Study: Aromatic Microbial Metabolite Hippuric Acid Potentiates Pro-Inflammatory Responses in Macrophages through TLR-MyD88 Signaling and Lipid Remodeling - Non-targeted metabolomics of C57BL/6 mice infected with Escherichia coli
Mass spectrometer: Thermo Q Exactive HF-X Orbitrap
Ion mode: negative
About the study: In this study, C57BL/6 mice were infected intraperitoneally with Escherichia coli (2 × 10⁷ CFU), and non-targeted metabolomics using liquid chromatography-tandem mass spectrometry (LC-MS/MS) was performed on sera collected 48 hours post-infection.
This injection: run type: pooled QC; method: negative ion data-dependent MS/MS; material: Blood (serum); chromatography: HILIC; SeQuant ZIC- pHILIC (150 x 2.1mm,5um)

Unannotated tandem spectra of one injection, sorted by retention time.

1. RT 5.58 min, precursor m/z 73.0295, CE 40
strong (>30%): 73.0295
weak (<5%): 72.9931

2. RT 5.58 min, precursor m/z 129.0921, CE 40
strong (>30%): 129.0923
medium (5-30%): 52.8545 56.5810 61.5152 78.7930 110.9565

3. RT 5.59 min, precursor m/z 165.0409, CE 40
strong (>30%): 148.0487 149.0096
medium (5-30%): 72.0092 73.0124 104.0588 121.0295 165.0421
weak (<5%): 74.9908 147.0449 147.8935

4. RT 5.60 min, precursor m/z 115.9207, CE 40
strong (>30%): 99.9259 115.9207
weak (<5%): 57.9597 74.0246

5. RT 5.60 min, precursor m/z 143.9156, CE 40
strong (>30%): 99.9259
medium (5-30%): 53.5640 58.1993

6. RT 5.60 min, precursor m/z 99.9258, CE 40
strong (>30%): 99.9259
weak (<5%): 51.7298 53.9904 58.0298 66.7285

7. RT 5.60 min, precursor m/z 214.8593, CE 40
strong (>30%): 114.9341 116.9287 197.8569 214.8597
weak (<5%): 97.9313 99.9258 126.9299 153.1279 167.9470 171.1035

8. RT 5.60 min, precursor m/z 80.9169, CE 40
strong (>30%): 80.9169
weak (<5%): 78.9591

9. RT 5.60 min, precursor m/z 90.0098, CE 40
strong (>30%): 90.0098
weak (<5%): 67.5825 68.6655

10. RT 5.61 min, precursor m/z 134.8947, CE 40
strong (>30%): 134.8948
medium (5-30%): 99.9259
weak (<5%): 87.0447 92.0255 120.0973

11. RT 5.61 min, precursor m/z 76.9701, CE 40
strong (>30%): 76.9701
weak (<5%): 59.9671 59.9851 61.9641

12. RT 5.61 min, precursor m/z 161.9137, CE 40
strong (>30%): 115.9207
medium (5-30%): 144.8912 161.9133
weak (<5%): 61.9880

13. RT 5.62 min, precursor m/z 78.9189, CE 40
strong (>30%): 78.9189
medium (5-30%): 78.9591
weak (<5%): 78.9668

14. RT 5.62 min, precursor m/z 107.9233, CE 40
strong (>30%): 99.9259
medium (5-30%): 100.9261
weak (<5%): 53.8949 107.9231

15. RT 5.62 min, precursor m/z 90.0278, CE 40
strong (>30%): 90.0278
medium (5-30%): 54.3293 60.4561 74.9906 76.3517

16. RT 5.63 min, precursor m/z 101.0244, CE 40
strong (>30%): 80.0770 101.0239

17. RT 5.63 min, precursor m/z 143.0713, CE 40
strong (>30%): 50.4697 52.8243 64.7074 79.7452 90.3737 96.5420

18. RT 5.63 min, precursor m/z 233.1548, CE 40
strong (>30%): 233.1551
medium (5-30%): 214.9140
weak (<5%): 97.0658 98.9391 113.9260 188.8546 220.9384

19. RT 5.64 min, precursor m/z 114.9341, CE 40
strong (>30%): 97.9314 114.9341

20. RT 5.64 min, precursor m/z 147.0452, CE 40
strong (>30%): 105.0955 116.9284 147.0448

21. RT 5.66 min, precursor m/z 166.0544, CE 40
strong (>30%): 68.9958 79.9574
medium (5-30%): 80.9569 151.0056
weak (<5%): 61.0116 80.9654 83.0140 123.0453 152.0105

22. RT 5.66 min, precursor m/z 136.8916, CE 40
strong (>30%): 136.8918
weak (<5%): 57.0547 93.0346 99.9258 117.0162

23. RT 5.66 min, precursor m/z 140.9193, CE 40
strong (>30%): 60.9841 86.5676 91.3947 99.8086 104.6776 133.6034

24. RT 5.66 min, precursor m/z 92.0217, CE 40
strong (>30%): 75.9902
medium (5-30%): 59.9672 74.9907 75.9943 92.0214
weak (<5%): 60.9667

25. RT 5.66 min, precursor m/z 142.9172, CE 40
strong (>30%): 52.7939 56.6208

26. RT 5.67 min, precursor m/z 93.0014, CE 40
strong (>30%): 65.0396 74.9908 76.9876

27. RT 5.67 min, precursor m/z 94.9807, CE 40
strong (>30%): 77.9696
weak (<5%): 76.4673 79.9572

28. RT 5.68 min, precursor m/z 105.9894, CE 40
strong (>30%): 59.9964 78.9592
medium (5-30%): 82.8910 105.9895

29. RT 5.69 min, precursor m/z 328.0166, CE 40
strong (>30%): 116.9286
weak (<5%): 73.0291 99.9257 230.7752 262.7484 304.2567

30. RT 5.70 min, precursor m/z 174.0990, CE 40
strong (>30%): 75.0128 156.0755 174.0991
medium (5-30%): 111.0823
weak (<5%): 98.0787 155.0721 155.9470 156.9467

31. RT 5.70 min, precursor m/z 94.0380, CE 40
strong (>30%): 94.0380
medium (5-30%): 66.0349 76.9701
weak (<5%): 66.0429 72.9240

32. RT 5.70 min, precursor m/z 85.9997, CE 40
strong (>30%): 85.9998
medium (5-30%): 79.3657

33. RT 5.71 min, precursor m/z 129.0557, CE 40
strong (>30%): 56.7110 58.0962 64.2331 70.8151

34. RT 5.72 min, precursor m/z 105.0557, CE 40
strong (>30%): 50.7337 64.9834 73.1706 97.5260 97.9693

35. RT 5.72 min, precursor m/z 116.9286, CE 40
strong (>30%): 100.9259
weak (<5%): 60.1482

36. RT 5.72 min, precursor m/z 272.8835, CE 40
strong (>30%): 116.9286
medium (5-30%): 80.9169 272.8838
weak (<5%): 61.9882 99.9258 236.8628 254.8730

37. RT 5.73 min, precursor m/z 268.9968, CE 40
strong (>30%): 80.9169
medium (5-30%): 100.9342 116.9288 187.0727
weak (<5%): 59.0136 78.9191 99.9264 115.9205 125.0727 127.0517

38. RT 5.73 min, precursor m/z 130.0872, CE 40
strong (>30%): 130.0871
medium (5-30%): 57.7938 61.4148 73.4833

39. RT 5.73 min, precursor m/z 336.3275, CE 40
strong (>30%): 336.3272
medium (5-30%): 100.9337 115.9206 116.9286 274.8819 318.8898
weak (<5%): 54.9466

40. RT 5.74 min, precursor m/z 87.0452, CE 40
strong (>30%): 87.0452
medium (5-30%): 78.9589
weak (<5%): 67.9945

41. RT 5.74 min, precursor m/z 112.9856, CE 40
strong (>30%): 68.9958
medium (5-30%): 57.0989 57.1023 67.6069 83.0458 95.4867

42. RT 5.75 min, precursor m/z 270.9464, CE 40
strong (>30%): 78.9189
medium (5-30%): 114.9341
weak (<5%): 59.0135 116.9276 182.8544 191.8580 225.2234

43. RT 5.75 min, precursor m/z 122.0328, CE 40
strong (>30%): 117.4217 122.0328

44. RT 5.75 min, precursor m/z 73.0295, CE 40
strong (>30%): 73.0295
weak (<5%): 72.9929

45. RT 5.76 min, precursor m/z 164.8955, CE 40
strong (>30%): 148.0486 149.0096 164.8956
medium (5-30%): 72.0091 74.9908 121.0295 147.8931
weak (<5%): 73.0122 91.0219 104.0586

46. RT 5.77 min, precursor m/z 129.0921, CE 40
strong (>30%): 129.0922
medium (5-30%): 83.8711

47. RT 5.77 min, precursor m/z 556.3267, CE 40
strong (>30%): 55.2858 55.8559 89.1115 109.7885 492.9535

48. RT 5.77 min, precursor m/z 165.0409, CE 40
strong (>30%): 148.0487 149.0096
medium (5-30%): 72.0092 73.0124 74.9908 121.0297 147.8928 165.0414
weak (<5%): 93.0013 147.0453

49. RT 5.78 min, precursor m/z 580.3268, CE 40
strong (>30%): 88.5243 88.7108 116.5915 117.1191 229.3852 282.1041 412.4930

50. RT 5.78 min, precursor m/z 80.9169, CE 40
strong (>30%): 80.9169
weak (<5%): 80.9654

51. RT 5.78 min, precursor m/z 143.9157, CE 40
strong (>30%): 99.9260

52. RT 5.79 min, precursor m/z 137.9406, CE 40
strong (>30%): 108.0217
medium (5-30%): 92.0268 111.9375 137.9401
weak (<5%): 87.9826 91.0188

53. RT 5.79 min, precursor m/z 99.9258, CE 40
strong (>30%): 99.9259
weak (<5%): 58.0295 62.2413 68.7164 83.2437

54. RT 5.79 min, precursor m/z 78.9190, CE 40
strong (>30%): 78.9189
weak (<5%): 78.9591

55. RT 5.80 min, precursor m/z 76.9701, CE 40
strong (>30%): 76.9701
weak (<5%): 59.9671 59.9853 61.9644

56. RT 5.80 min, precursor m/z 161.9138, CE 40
strong (>30%): 115.9208
medium (5-30%): 144.8913
weak (<5%): 61.9883 73.9535 77.9356 99.9258

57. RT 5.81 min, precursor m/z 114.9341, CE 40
strong (>30%): 97.9315 114.9342
weak (<5%): 71.0609 97.9381

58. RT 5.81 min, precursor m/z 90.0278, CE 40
strong (>30%): 90.0278
medium (5-30%): 74.9909 78.9713

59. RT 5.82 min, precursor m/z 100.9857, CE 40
strong (>30%): 50.7776 78.4995 82.7383 94.6536

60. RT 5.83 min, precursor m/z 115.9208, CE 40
strong (>30%): 99.9259 115.9208
weak (<5%): 66.0641 74.0248

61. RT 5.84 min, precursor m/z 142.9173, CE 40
strong (>30%): 55.8403 61.2632 70.8242 80.9171 92.1258 117.4955 118.2402

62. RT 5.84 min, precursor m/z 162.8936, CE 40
strong (>30%): 162.8937
medium (5-30%): 145.8908
weak (<5%): 78.9190 89.0429 116.9209 118.9115 119.0501 133.0658 135.0457 147.0818

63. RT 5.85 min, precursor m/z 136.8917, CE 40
strong (>30%): 136.8918
medium (5-30%): 65.0016
weak (<5%): 55.0464 93.0345 98.1350 99.9260 109.9899

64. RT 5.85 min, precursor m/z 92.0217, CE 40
strong (>30%): 75.9902
medium (5-30%): 60.9667 74.9907 92.0213
weak (<5%): 78.0630 82.0520

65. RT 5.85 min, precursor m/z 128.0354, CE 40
strong (>30%): 128.0355
medium (5-30%): 82.2289

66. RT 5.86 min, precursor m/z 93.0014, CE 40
strong (>30%): 65.0397 73.0115 74.9909 76.9876
medium (5-30%): 93.0014

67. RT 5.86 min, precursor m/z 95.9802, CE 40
strong (>30%): 77.9697 95.9806
weak (<5%): 76.8805 79.9575

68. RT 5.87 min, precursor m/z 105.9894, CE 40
strong (>30%): 59.9964 78.9592
medium (5-30%): 71.9430 105.9898

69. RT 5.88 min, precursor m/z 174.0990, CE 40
strong (>30%): 75.0129 156.0755 174.0991
medium (5-30%): 111.0820 156.9464
weak (<5%): 52.9961 78.9590 98.0791 155.0717 155.9469

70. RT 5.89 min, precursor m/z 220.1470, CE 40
strong (>30%): 220.1471
medium (5-30%): 148.0530 205.1237
weak (<5%): 55.0362 55.0444 55.0470 59.0135 75.0087 85.0295 116.9287

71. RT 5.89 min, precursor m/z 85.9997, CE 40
strong (>30%): 85.9996
medium (5-30%): 83.3613

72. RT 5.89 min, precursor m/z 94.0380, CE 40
strong (>30%): 94.0379
medium (5-30%): 76.9701
weak (<5%): 66.0348 66.0430

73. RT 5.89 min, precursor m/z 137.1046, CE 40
strong (>30%): 108.0215 111.9375 137.1048
medium (5-30%): 73.1007 99.9258

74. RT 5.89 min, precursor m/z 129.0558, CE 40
strong (>30%): 104.9531 113.9051

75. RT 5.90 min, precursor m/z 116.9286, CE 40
strong (>30%): 100.9259
weak (<5%): 62.3409 75.5898 83.0149 88.4246 100.3797

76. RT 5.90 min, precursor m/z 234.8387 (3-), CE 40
strong (>30%): 190.8491 220.1472
medium (5-30%): 99.0089 208.8598
weak (<5%): 75.0087 156.8949 178.1003 205.1240 216.8619 234.8398

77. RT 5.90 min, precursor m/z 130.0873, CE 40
strong (>30%): 70.1343

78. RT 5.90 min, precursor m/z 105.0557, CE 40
strong (>30%): 52.6165 63.5284 63.9354 82.7535

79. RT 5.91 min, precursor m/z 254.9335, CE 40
strong (>30%): 80.9169
weak (<5%): 78.9188 125.9290

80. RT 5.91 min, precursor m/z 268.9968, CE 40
strong (>30%): 80.9169
medium (5-30%): 187.0725
weak (<5%): 58.0298 59.0137 78.9187 89.0239 125.0720 127.0514 145.0617 169.0629

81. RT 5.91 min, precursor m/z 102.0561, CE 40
strong (>30%): 73.0295 102.0561

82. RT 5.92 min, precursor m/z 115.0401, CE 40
strong (>30%): 97.9313

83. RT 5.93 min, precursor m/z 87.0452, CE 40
strong (>30%): 87.0452
weak (<5%): 64.6867 69.5700

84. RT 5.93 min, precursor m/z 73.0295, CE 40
strong (>30%): 73.0295
weak (<5%): 58.9448

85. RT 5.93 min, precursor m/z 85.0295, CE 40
strong (>30%): 85.0296
medium (5-30%): 65.0011

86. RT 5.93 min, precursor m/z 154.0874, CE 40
strong (>30%): 85.0043 127.0262 154.0872
medium (5-30%): 102.0306
weak (<5%): 88.0005

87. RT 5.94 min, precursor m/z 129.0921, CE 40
strong (>30%): 129.0922
medium (5-30%): 68.3178 119.5828

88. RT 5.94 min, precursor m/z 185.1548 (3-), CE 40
strong (>30%): 185.1548
medium (5-30%): 80.9167 141.0920
weak (<5%): 73.3502 78.9590 110.9853 113.0608 141.0668 229.5914 304.2616

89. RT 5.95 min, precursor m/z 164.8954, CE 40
strong (>30%): 149.0095 164.8956
medium (5-30%): 72.0089 74.9908 121.0295 147.8929 148.0485
weak (<5%): 80.9169 91.0219 93.0345

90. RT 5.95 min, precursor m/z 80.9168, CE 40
strong (>30%): 80.9168

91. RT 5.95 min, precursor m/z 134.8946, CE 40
strong (>30%): 134.8947
medium (5-30%): 99.9257
weak (<5%): 90.9238 92.0255 93.0348 107.0500

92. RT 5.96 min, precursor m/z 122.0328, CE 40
strong (>30%): 56.9875 106.4326 122.0332

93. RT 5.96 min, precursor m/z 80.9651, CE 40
strong (>30%): 80.9169

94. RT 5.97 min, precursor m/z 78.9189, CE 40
strong (>30%): 78.9189
weak (<5%): 78.9587

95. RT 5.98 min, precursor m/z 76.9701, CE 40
strong (>30%): 76.9700
weak (<5%): 59.9672 59.9852 61.9641

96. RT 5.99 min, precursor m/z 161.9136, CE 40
strong (>30%): 115.9207
medium (5-30%): 144.8913
weak (<5%): 64.8965 80.9168 99.9258 117.9295

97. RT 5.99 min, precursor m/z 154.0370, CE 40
strong (>30%): 85.0043 127.0262
medium (5-30%): 66.0094 102.0311 154.0372
weak (<5%): 108.0107 149.0963

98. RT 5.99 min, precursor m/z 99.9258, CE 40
strong (>30%): 99.9258
medium (5-30%): 58.0296
weak (<5%): 50.0829

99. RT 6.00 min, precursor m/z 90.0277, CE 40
strong (>30%): 90.0278
medium (5-30%): 74.9908 77.9068

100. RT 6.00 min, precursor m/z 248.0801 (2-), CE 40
strong (>30%): 184.0017 248.0805
medium (5-30%): 79.9574 118.8782 166.0545 184.5045 228.4434 228.4655 304.2489 440.8381
